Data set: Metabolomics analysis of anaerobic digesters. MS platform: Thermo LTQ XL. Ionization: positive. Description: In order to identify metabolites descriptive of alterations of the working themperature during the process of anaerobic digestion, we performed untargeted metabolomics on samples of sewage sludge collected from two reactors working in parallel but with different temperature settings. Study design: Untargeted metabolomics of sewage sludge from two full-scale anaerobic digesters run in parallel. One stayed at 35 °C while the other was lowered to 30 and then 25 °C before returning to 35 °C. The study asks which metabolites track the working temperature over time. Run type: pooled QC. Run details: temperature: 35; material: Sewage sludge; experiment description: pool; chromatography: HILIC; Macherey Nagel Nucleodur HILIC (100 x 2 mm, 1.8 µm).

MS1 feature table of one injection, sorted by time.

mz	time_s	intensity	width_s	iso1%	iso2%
166.116	1031	1.2e4	9	-	-
358.368	1031	1.1e4	35	-	-
139.992	1031	8.2e3	32	-	-
158.985	1032	1.8e4	14	-	-
354.907	1032	1.5e4	4	-	-
81.987	1033	3.4e4	47	-	-
202.019	1033	9.2e3	15	-	-
74.096	1034	2.2e5	36	-	-
278.956	1034	1.2e4	16	-	-
181.028	1035	3.6e5	20	-	-
168.122	1035	8.1e3	9	-	-
286.107	1036	2.3e4	10	-	-
165.107	1036	2.0e4	46	-	-
268.103	1036	1.8e4	12	-	-
309.098	1036	1.2e4	99	-	-
60.057	1036	1.1e4	49	-	-
286.100	1036	9.8e3	11	-	-
223.005	1036	9.7e3	18	-	-
267.172	1036	9.7e3	18	-	-
262.042	1036	8.2e3	7	-	-
286.097	1036	8.0e3	9	-	-
141.113	1036	7.8e3	16	-	-
140.001	1037	3.6e5	4	-	-
325.069	1037	1.3e4	4	-	-
98.975	1037	1.9e4	17	-	-
213.934	1039	9.9e3	33	-	-
181.978	1039	7.8e3	6	-	-
165.109	1040	3.6e5	14	-	-
164.106	1040	6.8e4	6	-	-
200.027	1040	1.6e4	5	-	-
463.302	1040	1.5e4	27	-	-
255.939	1040	9.1e3	10	-	-
239.105	1040	8.2e3	13	-	-
158.153	1040	7.8e3	26	-	-
124.095	1041	2.1e4	25	-	-
204.015	1041	2.0e4	20	-	-
325.073	1041	2.0e4	18	-	-
96.921	1041	1.8e4	9	-	-
155.154	1041	1.4e4	26	-	-
164.140	1041	1.4e4	29	-	-
99.091	1041	1.2e4	15	-	-
507.328	1041	1.2e4	8	-	-
164.107	1042	1.0e5	10	-	-
165.050	1042	1.1e4	30	-	-
317.989	1042	1.1e4	8	-	-
158.001	1042	8.2e3	15	-	-
286.107	1043	2.1e4	14	-	-
105.042	1043	1.7e4	18	-	-
212.086	1044	9.5e3	33	-	-
458.347	1045	1.5e4	10	-	-
435.250	1045	1.2e4	18	-	-
354.907	1045	1.1e4	12	-	-
80.993	1045	1.0e4	5	-	-
164.095	1045	9.8e3	20	-	-
178.125	1048	3.3e4	36	-	-
204.015	1048	2.9e4	11	-	-
158.986	1048	1.1e4	12	-	-
455.347	1049	7.7e3	14	-	-
165.109	1050	3.3e5	5	-	-
305.087	1050	9.2e3	12	-	-
192.052	1050	8.5e3	7	-	-
326.066	1051	1.8e4	36	-	-
370.295	1051	1.3e4	68	-	-
124.087	1052	2.0e4	25	-	-
139.992	1053	7.8e3	9	-	-
325.072	1054	1.9e4	6	-	-
200.028	1054	1.3e4	15	-	-
289.113	1054	1.1e4	26	-	-
268.098	1054	2.2e4	13	-	-
98.975	1054	1.5e4	17	-	-
146.980	1055	2.3e4	29	-	-
105.042	1055	1.4e4	19	-	-
168.122	1055	1.3e4	27	-	-
74.096	1057	2.0e5	15	-	-
165.109	1058	3.4e5	8	-	-
181.028	1058	3.3e5	16	-	-
144.982	1058	5.6e4	164	-	-
286.107	1058	2.7e4	9	-	-
200.027	1058	2.6e4	14	-	-
200.019	1058	2.1e4	25	-	-
200.042	1058	1.0e4	13	-	-
155.154	1058	1.0e4	48	-	-
167.964	1058	9.2e3	11	-	-
118.086	1059	1.4e4	11	-	-
60.057	1060	1.5e4	6	-	-
109.076	1060	8.3e3	21	-	-
164.103	1061	3.4e4	13	-	-
325.073	1061	2.1e4	10	-	-
222.005	1061	1.9e4	26	-	-
164.171	1061	1.8e4	75	-	-
193.143	1061	1.2e4	64	-	-
358.368	1061	9.9e3	11	-	-
139.992	1061	8.9e3	6	-	-
523.302	1061	8.4e3	15	-	-
69.044	1061	7.9e3	12	-	-
208.990	1062	1.1e4	51	-	-
198.950	1062	9.5e3	14	-	-
158.153	1062	9.2e3	26	-	-
146.093	1063	1.6e4	14	-	-
77.071	1063	1.6e4	21	-	-
196.917	1063	1.0e4	36	-	-
164.127	1063	9.9e3	27	-	-
87.091	1063	9.6e3	27	-	-
382.028	1063	7.8e3	14	-	-
158.985	1063	1.5e4	13	-	-
183.061	1063	8.6e3	14	-	-
139.990	1065	1.0e4	18	-	-
237.979	1066	8.6e3	11	-	-
268.096	1067	2.2e4	21	-	-
164.140	1067	1.8e4	27	-	-
151.096	1067	1.7e4	12	-	-
104.992	1067	1.7e4	26	-	-
104.107	1067	1.0e4	28	-	-
261.130	1067	9.6e3	52	-	-
140.001	1069	3.1e5	14	-	-
309.098	1069	1.1e4	21	-	-
165.050	1069	8.0e3	11	-	-
158.012	1070	8.1e4	38	-	-
101.071	1070	4.2e4	30	-	-
326.067	1070	1.9e4	27	-	-
167.963	1070	1.1e4	47	-	-
124.087	1070	9.0e3	8	-	-
164.087	1070	8.4e3	11	-	-
88.075	1071	1.6e5	54	-	-
325.071	1071	1.5e4	24	-	-
83.060	1071	1.3e4	9	-	-
200.028	1071	1.1e4	14	-	-
158.987	1071	1.1e4	7	-	-
288.118	1073	1.7e4	19	-	-
192.052	1073	1.1e4	9	-	-
196.917	1073	8.7e3	30	-	-
164.104	1075	4.2e4	4	-	-
243.287	1075	1.1e4	48	-	-
286.122	1077	1.9e4	38	-	-
60.045	1077	1.1e4	13	-	-
96.922	1077	1.1e4	12	-	-
140.002	1078	3.2e5	13	-	-
309.097	1078	1.0e4	16	-	-
286.125	1078	9.5e3	7	-	-
354.907	1078	8.1e3	5	-	-
117.113	1078	8.1e3	6	-	-
101.071	1079	2.9e4	23	-	-
268.097	1079	2.6e4	23	-	-
146.093	1080	2.4e4	13	-	-
267.172	1080	8.8e3	21	-	-
164.122	1081	1.6e4	12	-	-
237.979	1081	1.0e4	13	-	-
164.140	1082	1.4e4	15	-	-
288.117	1083	1.4e4	46	-	-
200.028	1083	9.2e3	4	-	-
202.027	1083	7.7e3	6	-	-
305.087	1084	1.5e4	8	-	-
302.305	1084	1.2e4	23	-	-
87.091	1084	8.9e3	21	-	-
326.067	1085	1.7e4	39	-	-
241.528	1085	1.2e4	39	-	-
286.098	1085	9.4e3	6	-	-
60.057	1085	9.2e3	33	-	-
165.109	1086	3.5e5	13	-	-
98.975	1086	1.8e4	34	-	-
112.896	1086	1.4e4	8	-	-
212.087	1086	1.1e4	21	-	-
164.088	1086	7.9e3	6	-	-
391.284	1087	1.6e4	29	-	-
200.019	1087	1.3e4	5	-	-
198.950	1087	8.6e3	8	-	-
164.127	1087	8.2e3	11	-	-
325.073	1088	2.3e4	23	-	-
286.107	1088	2.1e4	6	-	-
158.986	1088	1.0e4	9	-	-
310.092	1088	9.8e3	9	-	-
59.061	1088	1.3e4	8	-	-
138.938	1089	8.0e3	8	-	-
140.001	1090	2.8e5	9	-	-
166.116	1090	1.1e4	81	-	-
166.106	1092	2.2e5	46	-	-
81.987	1092	3.1e4	26	-	-
289.113	1092	1.3e4	37	-	-
305.156	1092	9.3e3	9	-	-
104.992	1094	1.5e4	10	-	-
414.321	1094	1.3e4	38	-	-
157.974	1094	8.8e3	9	-	-
82.970	1095	1.0e4	215	-	-
309.098	1096	1.2e4	38	-	-
165.050	1096	8.6e3	11	-	-
123.089	1096	8.4e3	13	-	-
310.092	1097	1.0e4	16	-	-
158.986	1097	1.0e4	29	-	-
164.107	1097	1.2e5	7	-	-
286.120	1097	3.0e4	21	-	-
98.975	1097	1.4e4	9	-	-
96.921	1097	1.1e4	29	-	-
398.002	1097	1.0e4	20	-	-
77.071	1098	1.3e4	32	-	-
104.992	1098	1.2e4	7	-	-
74.096	1099	2.1e5	14	-	-
101.071	1099	4.2e4	87	-	-
98.975	1099	1.5e4	11	-	-
358.368	1099	1.1e4	82	-	-
164.171	1100	2.0e4	35	-	-
112.895	1100	1.6e4	22	-	-
479.276	1100	1.1e4	24	-	-
297.965	1102	1.2e4	11	-	-
219.036	1102	1.0e4	7	-	-
277.477	1102	8.0e3	15	-	-
118.086	1103	2.3e4	39	-	-
200.028	1103	9.9e3	17	-	-
164.126	1103	9.5e3	12	-	-
112.896	1105	1.2e4	13	-	-
288.117	1105	1.2e4	19	-	-
286.127	1105	9.2e3	17	-	-
164.106	1105	1.1e5	10	-	-
268.097	1105	2.9e4	7	-	-
286.107	1105	2.5e4	21	-	-
200.018	1105	1.5e4	19	-	-
165.117	1105	9.1e3	4	-	-
502.373	1105	7.8e3	8	-	-
81.987	1106	3.8e4	21	-	-
146.093	1106	2.1e4	24	-	-
114.091	1107	1.4e4	10	-	-
202.027	1107	9.7e3	10	-	-
181.028	1108	2.7e5	178	-	-
158.984	1109	1.0e4	14	-	-
105.042	1110	1.6e4	18	-	-
124.095	1110	1.1e4	16	-	-
192.052	1110	9.1e3	7	-	-
83.060	1110	8.1e3	9	-	-
458.347	1111	1.2e4	44	-	-
140.001	1113	3.0e5	9	-	-
325.073	1113	2.4e4	27	-	-
455.347	1113	7.7e3	4	-	-
326.068	1114	1.8e4	31	-	-
98.975	1114	1.1e4	7	-	-
158.012	1114	6.2e4	65	-	-
391.284	1114	1.3e4	48	-	-
83.060	1114	1.0e4	13	-	-
166.106	1115	2.3e5	30	-	-
155.154	1116	1.2e4	16	-	-
269.101	1116	9.1e3	13	-	-
294.929	1116	9.0e3	22	-	-
105.042	1116	8.9e3	6	-	-
158.153	1116	8.0e3	5	-	-
163.132	1116	7.7e3	28	-	-
158.985	1117	1.2e4	31	-	-
302.305	1117	8.0e3	21	-	-
286.107	1118	2.5e4	24	-	-
172.152	1118	7.7e3	6	-	-
146.094	1119	2.2e4	10	-	-
120.966	1120	3.3e4	90	-	-
164.140	1120	1.9e4	4	-	-
267.172	1120	9.3e3	17	-	-
77.004	1120	9.0e3	4	-	-
87.091	1120	8.6e3	28	-	-
164.106	1121	8.7e4	7	-	-
124.087	1122	1.3e4	18	-	-
288.117	1122	1.7e4	25	-	-
100.112	1122	7.8e3	20	-	-
261.131	1123	7.7e3	6	-	-
130.159	1124	3.4e5	15	-	-
326.066	1124	2.0e4	19	-	-
414.954	1124	8.7e3	5	-	-
165.109	1125	3.7e5	4	-	-
140.001	1125	2.6e5	13	3	-
74.096	1125	1.9e5	33	-	-
146.099	1125	1.4e4	9	-	-
124.086	1126	1.5e4	35	-	-
200.019	1126	1.2e4	28	-	-
309.098	1126	1.0e4	21	-	-
146.094	1127	2.2e4	10	-	-
164.123	1127	1.3e4	33	-	-
96.921	1127	1.0e4	35	-	-
104.107	1128	1.6e4	13	-	-
98.975	1128	1.1e4	11	-	-
164.090	1128	1.0e4	9	-	-
286.128	1128	1.0e4	15	-	-
286.099	1128	9.6e3	19	-	-
310.091	1128	8.0e3	11	-	-
61.047	1129	1.2e4	9	-	-
325.069	1130	1.6e4	9	-	-
168.122	1130	1.0e4	43	-	-
297.965	1130	8.3e3	18	-	-
81.987	1131	2.7e4	15	-	-
146.093	1131	2.2e4	6	-	-
419.278	1131	1.7e4	12	-	-
192.052	1131	8.2e3	10	-	-
302.305	1132	9.1e3	4	-	-
193.142	1132	9.0e3	17	-	-
149.117	1132	8.8e3	8	-	-
256.952	1132	8.4e3	11	-	-
164.131	1134	8.9e3	9	-	-
306.263	1135	9.7e3	23	-	-
150.094	1136	1.7e4	74	-	-
354.941	1136	1.2e4	17	-	-
105.042	1136	8.0e3	6	-	-
77.004	1136	7.8e3	16	-	-
130.159	1137	3.4e5	9	-	-
140.002	1137	2.6e5	5	-	-
155.154	1137	1.0e4	9	-	-
98.975	1137	9.3e3	12	-	-
268.097	1138	2.4e4	19	-	-
435.250	1139	8.4e3	19	-	-
140.001	1140	2.3e5	6	-	-
77.071	1140	1.3e4	17	-	-
196.918	1140	8.7e3	13	-	-
200.019	1140	1.0e4	10	-	-
124.087	1140	8.9e3	13	-	-
268.097	1141	2.8e4	10	-	-
286.106	1141	2.1e4	21	-	-
278.955	1141	1.0e4	16	-	-
60.057	1141	9.8e3	31	-	-
354.907	1141	9.1e3	7	-	-
158.153	1141	8.3e3	16	-	-
114.091	1143	2.3e4	10	-	-
164.099	1143	1.7e4	11	-	-
164.095	1144	1.4e4	8	-	-
200.027	1144	9.8e3	7	-	-
164.107	1146	1.2e5	19	-	-
241.528	1146	1.2e4	7	-	-
166.116	1146	1.1e4	47	-	-
80.992	1146	8.5e3	9	-	-
192.141	1147	7.8e4	278	-	-
164.122	1147	1.8e4	4	-	-
164.114	1148	5.7e4	7	-	-
458.347	1148	9.5e3	41	-	-
502.373	1148	7.8e3	9	-	-
325.072	1149	2.9e4	11	-	-
98.975	1149	1.6e4	7	-	-
158.985	1149	1.1e4	20	-	-
164.093	1149	1.0e4	7	-	-
104.992	1149	1.4e4	55	-	-
240.999	1149	1.4e4	31	-	-
164.086	1149	7.8e3	7	-	-
158.996	1151	7.9e4	64	-	-
81.987	1151	2.5e4	20	-	-
204.015	1151	1.5e4	22	-	-
164.091	1151	9.8e3	19	-	-
146.093	1152	2.3e4	12	-	-
288.116	1152	1.2e4	13	-	-
81.520	1152	8.6e3	6	-	-
286.107	1153	3.0e4	21	-	-
200.018	1153	9.7e3	4	-	-
220.020	1153	7.7e3	5	-	-
164.140	1154	1.7e4	6	-	-
309.098	1154	1.4e4	29	-	-
114.091	1155	2.2e4	9	-	-
324.060	1156	9.2e3	21	-	-
609.174	1156	7.7e3	17	-	-
286.122	1157	2.5e4	31	-	-
256.973	1157	1.5e4	52	-	-
130.159	1157	3.5e5	5	-	-
74.096	1157	1.8e5	23	-	-
200.018	1157	8.2e3	13	-	-
274.274	1158	8.7e3	6	-	-
164.095	1159	1.3e4	22	-	-
325.072	1160	3.1e4	23	-	-
200.026	1160	1.7e4	10	-	-
310.091	1160	9.2e3	35	-	-
200.027	1160	8.5e3	13	-	-
74.096	1161	1.8e5	10	-	-
81.044	1161	8.0e3	7	-	-
104.107	1162	1.0e4	12	-	-
200.996	1162	8.1e3	12	-	-
370.295	1163	1.5e4	44	-	-
354.941	1163	1.1e4	18	-	-
286.125	1163	8.8e3	7	-	-
155.154	1163	8.6e3	21	-	-
178.125	1164	3.7e4	112	-	-
406.202	1164	9.7e3	18	-	-
130.159	1165	3.5e5	33	-	-
146.093	1166	2.1e4	34	-	-
278.955	1166	9.3e3	17	-	-
305.087	1166	1.3e4	57	-	-
164.116	1167	3.5e4	13	-	-
112.895	1168	1.1e4	23	-	-
502.372	1168	9.9e3	13	-	-
212.086	1170	1.3e4	28	-	-
105.042	1171	1.3e4	64	-	-
286.098	1171	1.0e4	16	-	-
61.047	1172	1.1e4	11	-	-
64.015	1173	3.6e5	11	-	-
288.119	1173	1.2e4	9	-	-
192.544	1173	9.5e3	9	-	-
131.162	1175	1.5e4	10	-	-
98.975	1175	1.2e4	38	-	-
358.368	1175	9.7e3	24	-	-
158.984	1176	1.1e4	8	-	-
609.175	1176	7.8e3	7	-	-
77.071	1177	1.4e4	9	-	-
104.992	1177	1.2e4	27	-	-
306.264	1177	9.3e3	39	-	-
81.987	1178	2.4e4	28	-	-
288.117	1178	1.5e4	24	-	-
60.045	1179	1.0e4	10	-	-
64.015	1180	3.6e5	7	-	-
101.071	1180	3.1e4	22	-	-
112.895	1180	1.4e4	18	-	-
382.029	1180	1.1e4	13	-	-
74.096	1181	1.7e5	87	-	-
338.967	1181	1.2e4	9	-	-
124.095	1181	1.0e4	4	-	-
